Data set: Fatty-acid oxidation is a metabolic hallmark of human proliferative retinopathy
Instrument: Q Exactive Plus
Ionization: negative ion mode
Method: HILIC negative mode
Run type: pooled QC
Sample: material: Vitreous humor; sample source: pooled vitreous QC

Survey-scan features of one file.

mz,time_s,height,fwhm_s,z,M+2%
127.040,70,3.7e5,17,-,-
97.030,70,1.7e5,8,-,-
159.066,70,1.7e5,10,-,-
142.026,70,1.7e5,3,-,-
179.012,70,1.7e5,11,-,-
287.114,71,3.6e5,11,-,-
175.037,71,3.1e5,4,-,-
129.019,71,4.7e5,2,-,-
191.069,71,4.6e5,13,-,-
261.138,71,3.6e5,14,-,-
194.989,71,2.1e5,8,-,-
273.135,71,2.0e5,12,-,-
361.182,71,4.2e5,12,-,-
133.051,71,2.3e5,11,-,-
246.073,71,1.9e5,8,-,-
149.001,71,1.0e6,7,-,-
112.015,71,8.6e5,7,-,-
164.978,71,5.4e5,7,-,-
217.108,71,3.9e5,13,-,-
175.061,71,2.9e5,10,-,-
256.989,71,2.4e5,11,-,-
129.056,71,2.2e5,16,-,-
123.020,71,2.1e5,5,-,-
297.135,71,2.0e5,11,-,-
211.073,71,1.8e5,10,-,-
87.045,71,1.7e5,9,-,-
262.231,72,2.5e5,24,-,-
152.055,72,2.2e5,12,-,-
78.967,73,1.7e5,5,-,-
112.015,73,7.4e5,4,-,-
110.993,73,5.2e5,4,-,-
178.088,73,2.4e5,28,-,-
83.014,73,2.4e5,5,-,-
156.042,73,1.9e5,11,-,-
130.944,73,8.5e5,4,-,-
197.068,74,1.1e6,12,-,-
175.051,74,3.6e5,17,-,-
130.944,74,8.2e5,3,-,-
175.036,74,3.5e5,9,-,-
212.062,74,2.7e5,10,-,-
